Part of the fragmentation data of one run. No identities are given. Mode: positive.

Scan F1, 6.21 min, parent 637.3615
147.1176 (193)
227.0495 (56)
239.0508 (120)
337.0294 (550)
338.0409 (55)
393.0873 (347)
469.1187 (120)
525.1845 (293)
526.1891 (125)
527.1936 (41)
581.2477 (999)
582.2520 (320)
583.2706 (98)

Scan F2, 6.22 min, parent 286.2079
142.0699 (97)
147.0704 (135)
159.0724 (97)
160.0897 (101)
175.0779 (280)
175.8729 (111)
176.0674 (106)
184.0816 (111)
186.0593 (999)
188.0666 (145)
200.0769 (101)
202.0958 (68)
212.1182 (188)

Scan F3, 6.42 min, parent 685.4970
168.0164 (999)
173.0774 (726)
327.2490 (787)
363.1757 (847)
440.1858 (817)
615.8965 (817)
655.3119 (605)
675.3206 (878)
682.6833 (605)

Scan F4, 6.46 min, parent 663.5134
187.1295 (49)
211.0887 (65)
283.2596 (49)
307.0291 (54)
307.1112 (75)
323.1628 (61)
327.0763 (128)
328.0766 (121)
363.1684 (65)
383.1403 (450)
384.1399 (61)
389.1964 (70)
439.2039 (464)
440.2097 (128)
441.2219 (70)
495.2736 (999)
496.2823 (201)
497.2726 (89)
498.2748 (44)
551.3292 (873)
552.3372 (280)
553.3154 (131)
554.3205 (56)
556.9951 (51)
607.4000 (261)
608.3969 (86)
609.3868 (119)
661.4891 (133)

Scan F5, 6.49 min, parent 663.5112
261.2094 (61)
286.1743 (41)
327.0815 (77)
381.3019 (57)
383.1393 (71)
384.1535 (66)
385.1452 (71)
439.2042 (540)
440.2069 (179)
441.1919 (54)
495.2675 (999)
496.2654 (141)
497.3219 (48)
551.3289 (585)
552.3337 (136)
553.3435 (46)
571.0735 (44)
607.3857 (390)
608.4130 (102)

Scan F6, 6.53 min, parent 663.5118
131.0918 (56)
307.1218 (85)
327.0841 (126)
363.1756 (94)
364.1846 (65)
382.2982 (58)
383.1421 (370)
384.1467 (76)
407.2837 (49)
439.2023 (566)
440.2028 (238)
441.2238 (43)
495.2672 (999)
496.2671 (321)
497.2666 (209)
505.3714 (52)
551.3299 (912)
552.3346 (364)
579.3133 (43)
604.5751 (43)
607.3836 (229)
608.3900 (146)
609.4002 (61)
661.4894 (166)

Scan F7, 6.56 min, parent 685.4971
326.2636 (880)
328.2354 (476)
368.3317 (595)
381.2888 (999)
382.7465 (500)
385.1446 (809)
413.8831 (737)
451.3958 (476)
497.2642 (476)
498.2910 (476)
552.3275 (523)
608.3887 (428)
610.3713 (547)
621.4447 (571)
683.3939 (642)

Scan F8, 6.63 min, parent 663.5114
327.0822 (152)
367.6606 (43)
383.1465 (352)
384.1486 (89)
439.2072 (522)
440.2065 (89)
488.5910 (51)
495.2692 (999)
496.2744 (205)
497.2726 (45)
551.3292 (756)
552.3411 (182)
553.3442 (80)
607.3994 (197)
608.3983 (61)

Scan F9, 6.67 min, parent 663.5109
147.1236 (135)
383.1419 (337)
384.1478 (103)
439.2084 (340)
440.2131 (159)
495.2672 (999)
496.2689 (244)
497.2841 (60)
551.3311 (514)
552.3365 (182)
553.3466 (67)
607.3945 (279)
608.3907 (84)

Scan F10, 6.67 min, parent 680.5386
172.0817 (78)
252.0108 (141)
307.1086 (106)
312.3023 (67)
363.1924 (71)
383.1396 (74)
384.1408 (67)
439.2099 (685)
440.2131 (279)
495.2686 (999)
496.2796 (388)
497.2818 (138)
551.3360 (787)
551.9243 (74)
552.3299 (124)
553.3341 (134)
607.3937 (741)
608.3970 (134)
609.3658 (64)
625.1563 (95)
663.4574 (282)
664.4611 (49)
677.4530 (124)

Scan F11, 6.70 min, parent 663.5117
251.0503 (47)
327.0823 (131)
383.1451 (350)
384.1420 (106)
439.2086 (803)
440.2156 (223)
495.2688 (999)
496.2690 (279)
497.2684 (91)
551.3348 (775)
552.3385 (269)
553.3445 (86)
607.3962 (391)
608.3954 (168)

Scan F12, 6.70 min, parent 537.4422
226.9541 (968)
258.1494 (878)
281.2901 (635)
439.2117 (635)
475.3398 (908)
495.2647 (999)
535.4562 (635)

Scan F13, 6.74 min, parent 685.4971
211.0896 (534)
296.1272 (895)
311.3005 (482)
327.0949 (551)
355.3001 (379)
384.1467 (637)
388.2554 (379)
439.4256 (362)
440.2097 (551)
441.2124 (654)
495.2727 (620)
496.2682 (310)
497.2754 (362)
498.2483 (396)
528.8688 (396)
551.3253 (344)
552.3345 (999)
553.3397 (310)
555.2085 (482)
609.4084 (310)
665.4540 (327)
672.6426 (362)
673.3371 (362)
673.6017 (758)
681.9193 (344)
683.4145 (654)

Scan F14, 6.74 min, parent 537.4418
297.3020 (799)
385.1718 (760)
534.3861 (999)

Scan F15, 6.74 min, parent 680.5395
147.1212 (70)
166.0892 (56)
251.0908 (67)
307.1189 (50)
327.0812 (103)
383.1446 (234)
437.2503 (56)
439.2038 (687)
440.2122 (295)
495.2711 (932)
496.2733 (181)
497.2865 (164)
537.4643 (53)
551.3298 (999)
552.0184 (47)
552.3276 (114)
553.3411 (53)
607.3964 (674)
608.1093 (103)
608.3967 (192)
609.4010 (184)
632.4769 (61)
642.0834 (117)
663.4423 (128)
664.4693 (122)

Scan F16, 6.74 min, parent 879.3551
116.0572 (109)
172.1199 (376)
212.1003 (42)
217.1073 (328)
286.0314 (111)
471.1066 (999)
472.1042 (229)
473.1041 (459)
474.1097 (108)
475.0996 (73)

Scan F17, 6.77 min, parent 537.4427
89.0079 (874)
270.1864 (999)
317.1296 (905)
369.2347 (749)
534.3193 (655)
535.4103 (593)

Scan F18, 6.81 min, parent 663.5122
307.1144 (100)
327.0829 (114)
383.1426 (524)
384.1471 (126)
439.2050 (518)
440.2076 (231)
495.2667 (999)
496.2737 (300)
497.2826 (41)
551.3280 (623)
552.3324 (253)
553.3372 (43)
607.3945 (300)
608.3987 (117)

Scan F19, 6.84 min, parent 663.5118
327.0821 (112)
363.1636 (40)
383.1419 (337)
384.1477 (54)
439.2033 (639)
440.2127 (119)
495.2685 (999)
496.2691 (244)
497.2766 (42)
551.3310 (594)
552.3348 (183)
607.3907 (172)
608.3992 (107)
661.5109 (47)

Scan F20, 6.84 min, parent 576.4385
87.0465 (717)
116.0285 (922)
144.0826 (974)
219.1756 (820)
410.1188 (999)
410.6611 (512)
543.2557 (615)
573.4241 (487)

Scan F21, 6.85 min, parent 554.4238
177.1175 (413)
212.1365 (456)
270.1758 (999)
295.1505 (586)
477.8846 (413)
530.0547 (434)
552.3263 (630)

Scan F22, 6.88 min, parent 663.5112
327.0791 (111)
383.1448 (319)
384.1462 (64)
439.2046 (544)
440.2066 (138)
495.2680 (999)
496.2692 (304)
497.2743 (64)
551.3307 (720)
552.3319 (286)
607.3929 (241)
608.3893 (82)

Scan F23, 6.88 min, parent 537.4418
338.1140 (999)
369.2107 (527)
371.2007 (749)
406.2041 (555)
415.2468 (833)
436.4228 (583)
534.5770 (638)

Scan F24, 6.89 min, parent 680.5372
147.1207 (63)
187.0773 (50)
383.1417 (88)
439.2040 (418)
440.2060 (75)
442.3954 (46)
495.2655 (999)
496.2697 (205)
518.8878 (73)
524.6682 (50)
532.3468 (46)
551.3280 (464)
552.3334 (98)
607.3940 (506)
608.3873 (157)
609.4131 (86)
663.4708 (90)
664.4573 (105)
665.4756 (65)

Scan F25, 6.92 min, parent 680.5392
223.0634 (67)
233.1229 (53)
285.2714 (56)
341.2884 (75)
363.1784 (64)
380.4216 (85)
383.1448 (336)
384.1284 (61)
404.2053 (88)
439.2111 (522)
440.2028 (59)
495.2746 (999)
496.2749 (195)
497.2635 (107)
498.2928 (56)
509.2086 (56)
539.2854 (59)
551.3310 (453)
552.3395 (165)
585.1779 (104)
607.3940 (605)
608.4013 (349)
609.4010 (99)
610.4243 (101)
643.2976 (139)
646.7782 (61)
663.4685 (165)
665.4680 (163)

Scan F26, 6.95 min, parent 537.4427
236.1211 (433)
286.1775 (316)
369.2194 (682)
370.2227 (400)
495.3041 (999)
535.3126 (316)

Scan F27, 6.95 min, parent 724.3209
683.2443 (179)
684.2426 (56)
685.2406 (78)
685.4471 (999)
686.4504 (251)

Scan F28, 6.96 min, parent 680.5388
307.1106 (196)
338.2699 (54)
383.1264 (68)
384.1540 (87)
439.2042 (478)
439.6959 (57)
440.2173 (59)
494.0065 (73)
495.2745 (999)
495.9103 (47)
496.2392 (73)
509.1815 (66)
538.4142 (54)
551.3361 (851)
552.3315 (174)
554.3416 (49)
555.7532 (49)
565.2605 (45)
577.1431 (54)
607.3979 (634)
608.4008 (132)
643.2939 (278)
663.4517 (153)
664.4626 (153)

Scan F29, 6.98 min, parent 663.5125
279.1187 (48)
307.1193 (51)
327.0864 (66)
363.1874 (40)
383.1439 (634)
384.1454 (137)
439.2078 (507)
440.2089 (158)
495.2717 (999)
496.2768 (319)
497.2921 (56)
551.3359 (985)
552.3444 (244)
553.3483 (70)
607.3976 (319)
608.3956 (83)
609.3957 (40)

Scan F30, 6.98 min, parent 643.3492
102.0912 (999)
280.1167 (724)
284.2606 (549)
357.1786 (599)
375.1564 (474)
539.4785 (474)

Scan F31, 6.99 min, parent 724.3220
683.2401 (177)
684.2413 (78)
685.2383 (92)
685.4459 (999)
686.4475 (271)

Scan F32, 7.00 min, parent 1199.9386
537.4034 (999)
538.4047 (233)
539.4058 (73)
577.3423 (78)
579.3408 (42)
685.4437 (143)
686.4475 (58)

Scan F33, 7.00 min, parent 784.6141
122.1023 (999)
123.1172 (51)
189.0193 (56)
270.1991 (70)
378.2866 (51)
391.2809 (201)
392.3148 (88)
393.2998 (289)
394.3025 (134)
413.2770 (525)
414.2895 (83)
415.2762 (54)
417.2790 (80)
439.2095 (59)
456.3027 (83)
495.2654 (67)
525.4028 (72)
552.3246 (104)
607.4028 (40)
686.4677 (78)

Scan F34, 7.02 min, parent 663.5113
216.9162 (49)
251.0531 (46)
265.1489 (40)
307.0956 (60)
327.0778 (247)
333.2084 (42)
383.1455 (353)
384.1510 (72)
439.2026 (794)
440.2063 (180)
441.2167 (44)
485.2416 (49)
489.7875 (44)
495.2673 (991)
496.2706 (319)
497.2725 (69)
551.3290 (999)
552.3264 (229)
553.3493 (44)
607.3871 (310)
608.3984 (67)
609.3879 (91)
624.1650 (40)

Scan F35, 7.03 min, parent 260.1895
146.0632 (619)
147.0663 (659)
175.0676 (999)
176.0584 (479)
188.0721 (539)
258.1583 (559)

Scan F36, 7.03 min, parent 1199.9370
537.3959 (999)
538.3979 (321)
539.3973 (81)
685.4349 (162)
686.4380 (63)

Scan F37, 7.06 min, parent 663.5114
105.0737 (44)
307.1053 (63)
308.1065 (49)
327.0838 (85)
328.1068 (65)
329.2509 (53)
383.1357 (305)
384.1418 (87)
439.2003 (574)
440.2069 (119)
441.2062 (51)
455.5473 (47)
495.2616 (910)
496.2784 (202)
497.2761 (61)
551.3234 (999)
552.3270 (315)
553.3270 (95)
607.3785 (186)
608.3794 (59)
609.3838 (55)
612.0705 (63)
620.4888 (65)
622.5069 (47)
623.5251 (44)

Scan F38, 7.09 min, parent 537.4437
159.0995 (464)
200.1314 (482)
282.2850 (482)
365.6714 (357)
369.2044 (999)
415.4297 (357)
529.7775 (696)
534.6613 (339)
534.8253 (410)
535.4417 (482)

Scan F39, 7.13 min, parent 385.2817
102.0158 (167)
118.9806 (85)
160.9988 (734)
161.9993 (90)
162.9955 (48)
231.1000 (85)
273.1237 (999)
274.1247 (127)
275.1216 (78)

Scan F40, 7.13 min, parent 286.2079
134.0611 (404)
146.0671 (357)
158.0640 (345)
175.0665 (880)
176.0677 (404)
184.0779 (452)
186.0575 (892)
188.0755 (999)
198.0986 (500)
200.0772 (571)
202.0912 (321)
203.0985 (285)
211.0986 (618)
214.1042 (488)
253.1451 (250)
270.1975 (297)
284.2122 (404)

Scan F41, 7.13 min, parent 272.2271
104.0579 (125)
135.0035 (160)
147.0747 (115)
159.0724 (999)
160.0819 (145)
172.0759 (275)
173.1031 (110)
174.0857 (110)
175.0636 (350)
183.0715 (140)
184.0794 (355)
185.0851 (185)
186.0875 (330)
188.0729 (180)
225.0756 (140)
242.1616 (205)
270.1870 (899)

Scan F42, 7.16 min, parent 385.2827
102.0139 (395)
118.9760 (126)
160.9977 (620)
162.9966 (56)
273.1227 (999)
274.1248 (111)
275.1196 (107)

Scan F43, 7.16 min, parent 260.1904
130.0718 (88)
146.0635 (216)
147.0698 (188)
159.0747 (246)
170.1047 (64)
172.0712 (73)
173.0855 (61)
174.0596 (82)
175.0647 (999)
176.0691 (146)
186.0930 (149)
187.0594 (91)
188.0768 (176)
189.0825 (76)
200.1034 (118)
201.0784 (70)

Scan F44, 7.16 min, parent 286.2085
146.0657 (197)
147.0694 (245)
159.0747 (72)
160.0731 (96)
162.0670 (72)
168.0822 (64)
172.0773 (88)
174.0651 (80)
175.0650 (805)
176.0705 (77)
184.0752 (51)
186.0583 (999)
187.0656 (123)
188.0763 (240)
189.0787 (117)
198.0887 (75)
199.0948 (83)
201.0784 (64)
202.0920 (112)
260.2210 (64)
272.2013 (61)
284.1962 (67)

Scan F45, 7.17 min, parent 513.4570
89.0078 (500)
97.1035 (480)
172.1204 (999)
173.1190 (419)
268.0213 (480)
272.2013 (519)
288.0641 (619)
498.4874 (380)
511.3813 (459)
511.5079 (459)

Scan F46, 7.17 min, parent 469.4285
163.1523 (156)
172.1160 (999)
232.1680 (168)
368.3439 (174)
425.3210 (187)

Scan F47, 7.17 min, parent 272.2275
130.0646 (149)
159.0682 (430)
170.0631 (108)
172.0780 (594)
173.0829 (215)
175.0618 (164)
184.0811 (323)
184.9078 (87)
185.0860 (604)
186.0930 (241)
214.1276 (133)
270.1902 (999)

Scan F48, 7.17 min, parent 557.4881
90.9850 (657)
95.0854 (920)
141.0836 (999)
265.9695 (500)
288.1939 (631)
302.1781 (683)
458.2881 (500)
555.3556 (631)
555.5959 (710)
555.8815 (500)

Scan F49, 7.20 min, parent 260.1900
133.0547 (152)
146.0661 (206)
147.0739 (173)
156.0900 (122)
159.0617 (88)
160.0395 (164)
162.0597 (122)
172.0806 (97)
175.0667 (999)
176.0685 (122)
186.0553 (291)
187.0633 (223)
188.0679 (118)
190.0879 (105)
201.0783 (244)
258.1544 (97)

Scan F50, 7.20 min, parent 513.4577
137.0770 (345)
158.9701 (727)
163.1197 (363)
172.1140 (999)
176.0668 (472)
218.0535 (800)
276.1591 (563)
288.2154 (509)
371.1383 (400)
402.2686 (436)
453.3206 (345)
471.1011 (236)
494.4535 (563)
510.8591 (454)
511.4067 (800)

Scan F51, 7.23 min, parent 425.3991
160.0819 (69)
176.1438 (107)
259.0513 (75)
289.1483 (63)
315.2037 (75)
391.2753 (113)
407.2964 (283)
408.3019 (206)
422.3179 (75)
423.3300 (999)
423.7346 (45)

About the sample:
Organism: Pseudomonas aeruginosa
Instrument: microTOF LC
Preparation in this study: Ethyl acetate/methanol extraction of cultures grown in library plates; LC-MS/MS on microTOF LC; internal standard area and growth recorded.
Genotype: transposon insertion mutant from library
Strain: PA14
Extract: ethyl acetate/methanol
Title: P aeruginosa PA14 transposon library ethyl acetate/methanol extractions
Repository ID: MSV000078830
